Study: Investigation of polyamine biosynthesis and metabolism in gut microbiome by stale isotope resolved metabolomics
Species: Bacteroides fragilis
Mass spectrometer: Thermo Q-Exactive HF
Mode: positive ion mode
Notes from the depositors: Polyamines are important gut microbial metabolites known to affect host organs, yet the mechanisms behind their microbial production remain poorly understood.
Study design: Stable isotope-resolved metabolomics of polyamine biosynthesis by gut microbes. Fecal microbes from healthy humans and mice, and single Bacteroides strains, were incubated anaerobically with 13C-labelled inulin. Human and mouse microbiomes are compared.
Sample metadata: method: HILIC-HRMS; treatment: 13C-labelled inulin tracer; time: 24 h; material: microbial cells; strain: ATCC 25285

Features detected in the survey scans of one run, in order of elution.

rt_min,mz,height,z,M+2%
4.45,183.0764,4.3e5,-,-
4.45,730.3583,3.9e5,1,-
4.45,408.1543,3.6e5,-,-
4.46,84.0449,8.5e5,-,-
4.46,221.1130,7.8e5,-,-
4.47,268.1104,3.2e5,-,-
4.47,131.0491,3.0e5,-,-
4.47,81.0453,2.6e5,-,-
4.47,304.8763,2.4e5,-,-
4.48,129.0659,7.7e5,-,-
4.48,99.0556,6.4e5,-,-
4.49,304.8712,3.5e5,-,-
4.52,267.1085,1.8e6,-,-
4.52,134.0811,2.5e5,-,-
4.53,227.1137,1.5e6,1,-
4.53,189.0868,7.9e5,-,-
4.53,117.0548,3.6e5,-,-
4.53,112.0508,2.5e5,-,-
4.53,132.0959,2.4e5,-,-
4.54,391.1276,7.4e5,1,-
4.54,248.1239,5.7e5,-,-
4.54,243.0974,4.7e5,-,-
4.54,254.1231,4.5e5,-,-
4.54,131.0491,4.4e5,-,-
4.54,314.0913,4.0e5,-,-
4.54,391.2837,3.9e5,-,-
4.54,288.1186,3.2e5,-,-
4.54,397.1711,3.2e5,-,-
4.54,154.0497,2.7e5,-,-
4.54,232.1178,2.6e5,-,-
4.55,187.0712,1.3e6,-,-
4.55,358.1604,3.1e5,-,-
4.56,455.4202,3.2e5,-,-
4.58,113.1075,2.7e5,-,-
4.59,59.0611,3.6e5,-,-
4.60,209.1143,2.8e5,-,-
4.60,292.1288,2.8e5,-,-
4.60,209.0938,2.5e5,-,-
4.61,210.1003,7.2e5,-,-
4.61,148.0603,5.1e5,-,-
4.61,291.1547,4.8e5,-,-
4.61,209.0914,3.1e5,-,-
4.63,383.3990,3.4e5,-,-
4.64,473.3957,2.0e6,1,-
4.64,137.0588,1.9e6,-,-
4.64,116.0707,1.5e6,1,-
4.64,336.3255,7.6e5,-,-
4.64,324.1286,6.9e5,-,-
4.64,166.2079,5.8e5,-,-
4.64,158.0923,5.7e5,-,-
4.64,278.1344,4.6e5,-,-
4.65,366.3726,3.1e5,-,-
4.65,216.1229,2.8e5,-,-
4.65,472.1808,2.6e5,-,-
4.65,373.2805,2.5e5,-,-
4.69,675.6750,2.5e5,-,-
4.70,218.0850,2.7e5,-,-
4.71,249.1203,1.3e6,1,-
4.71,231.1167,1.3e6,-,-
4.71,114.0614,5.9e5,-,-
4.71,131.0491,5.4e5,-,-
4.71,136.0681,4.5e5,-,-
4.71,324.0587,4.4e5,-,-
4.71,141.0785,3.9e5,-,-
4.71,126.0662,3.4e5,-,-
4.71,259.1121,3.3e5,-,-
4.71,136.0705,3.0e5,-,-
4.72,159.0763,6.9e5,-,-
4.72,610.1832,2.4e5,1,-
4.74,114.1363,6.1e5,-,-
4.75,217.0817,2.9e6,-,-
4.75,322.1618,8.7e5,-,-
4.76,452.4035,1.0e6,1,-
4.76,113.9817,2.8e5,-,-
4.77,114.0615,8.8e5,-,-
4.77,113.9961,4.7e5,-,-
4.78,203.1833,2.9e6,-,-
4.78,166.2079,1.1e6,1,-
4.78,114.1355,9.3e5,-,-
4.78,114.0740,2.9e5,-,-
4.78,103.1314,2.8e5,-,-
4.78,366.1516,2.4e5,-,-
4.79,165.9657,7.3e5,-,-
4.79,371.1669,2.8e5,-,-
4.80,115.0638,1.8e6,-,-
4.81,298.1141,6.9e5,-,-
4.81,279.1588,6.3e5,-,-
4.81,330.1766,6.0e5,-,-
4.81,330.1403,3.1e5,-,-
4.82,115.0634,1.5e6,-,-
4.82,166.0925,1.3e6,-,-
4.82,228.1220,3.3e5,-,-
4.82,263.8931,2.7e5,-,-
4.84,165.9625,6.4e5,-,-
4.87,218.1213,8.3e5,-,-
4.87,130.1590,4.9e5,-,-
4.87,261.0866,2.6e5,-,-
4.88,165.8476,3.5e5,-,-
4.88,383.1640,3.4e5,-,-
4.89,166.0727,1.3e6,-,-
4.89,114.0623,6.5e5,-,-
4.89,230.1024,2.5e5,-,-
4.90,165.9380,5.2e5,-,-
4.90,120.0756,2.5e5,-,-
4.91,279.1311,3.3e5,-,-
4.92,166.0990,6.1e5,-,-
4.93,101.0793,4.8e5,-,-
4.95,103.0545,2.1e6,-,-
4.95,166.2076,1.2e6,-,-
4.95,485.2348,9.8e5,-,-
4.95,165.9627,7.5e5,-,-
4.95,542.2562,3.4e5,-,-
4.96,166.1015,4.1e5,-,-
4.96,77.0394,3.3e5,-,-
4.96,132.0965,2.8e5,-,-
4.97,537.1653,2.5e5,-,-
4.99,103.0545,2.4e6,1,-
4.99,167.0833,1.3e6,-,-
4.99,131.0491,1.2e6,-,-
4.99,423.1867,7.0e5,-,-
4.99,118.0652,6.9e5,-,-
4.99,184.1178,6.4e5,-,-
4.99,114.0914,5.7e5,-,-
4.99,91.0549,3.9e5,-,-
4.99,585.3345,3.2e5,-,-
5.00,116.0707,2.0e6,-,-
5.00,372.1872,1.9e6,-,-
5.00,239.1135,1.7e6,1,-
5.00,382.1602,1.5e6,-,-
5.00,332.1695,1.3e6,1,-
5.00,107.0494,7.7e5,-,-
5.00,257.1241,6.5e5,-,-
5.00,165.4680,5.8e5,-,-
5.00,340.1499,5.6e5,-,-
5.00,166.7075,5.3e5,-,-
5.01,149.0596,1.1e6,-,-
5.01,169.0605,7.9e5,-,-
5.01,60.0451,5.7e5,-,-
5.01,300.1661,5.1e5,-,-
5.01,317.1814,4.4e5,-,-
5.01,77.0393,2.7e5,-,-
5.02,304.8712,3.5e5,-,-
5.03,166.0740,7.1e5,-,-
5.04,186.0872,2.3e6,1,-
5.04,331.1647,1.5e6,-,-
5.04,351.1657,1.4e6,1,-
5.05,114.0915,6.5e5,-,-
5.05,77.0394,2.8e5,-,-
5.05,401.2026,2.4e5,-,-
5.06,166.0795,1.7e6,-,-
5.06,297.1805,2.5e5,-,-
5.07,121.0843,3.0e6,-,-
5.07,188.1108,1.4e6,-,-
5.07,132.0959,5.4e5,-,-
5.07,298.1855,4.9e5,-,-
5.07,160.0966,4.4e5,-,-
5.07,221.0918,4.2e5,-,-
5.07,251.1136,3.4e5,-,-
5.07,404.2174,2.6e5,-,-
5.08,245.1130,7.7e5,-,-
5.08,376.1597,4.0e5,-,-
5.08,304.8753,3.9e5,-,-
5.08,373.1907,3.5e5,-,-
5.12,77.0394,2.6e5,-,-
5.13,102.1280,2.8e6,-,-
5.13,289.1502,1.0e6,-,-
5.13,303.1280,9.6e5,1,-
5.13,526.2614,6.3e5,-,-
5.13,194.0844,6.2e5,-,-
5.13,126.0662,5.8e5,-,-
5.13,310.3099,4.6e5,-,-
5.13,455.4201,2.9e5,-,-
5.14,139.0501,2.0e6,-,-
5.14,395.1670,3.5e5,-,-
5.14,155.0102,2.7e5,-,-
5.15,327.1657,6.7e5,-,-
5.15,166.2070,6.7e5,-,-
5.16,184.0715,9.9e5,-,-
5.16,348.1760,9.2e5,-,-
5.16,132.0961,7.7e5,-,-
5.16,323.1449,6.2e5,-,-
5.16,250.1044,4.6e5,-,-
5.16,219.0432,3.4e5,-,-
5.16,166.2099,3.2e5,-,-
5.16,259.1286,2.9e5,-,-
5.16,200.0916,2.6e5,-,-
5.17,100.0396,4.3e5,-,-
5.19,74.0606,1.6e6,-,-
5.19,165.9635,5.7e5,-,-
5.19,165.9382,4.7e5,-,-
5.19,131.9964,4.7e5,-,-
5.19,166.2356,3.2e5,-,-
5.20,132.0146,5.6e5,-,-
5.22,254.1244,3.7e5,-,-
5.22,149.0232,2.5e5,-,-
5.23,340.3477,5.2e5,-,-
5.23,150.1123,4.6e5,-,-
5.23,380.1672,4.5e5,-,-
5.23,132.0167,3.9e5,-,-
5.23,166.0728,3.6e5,-,-
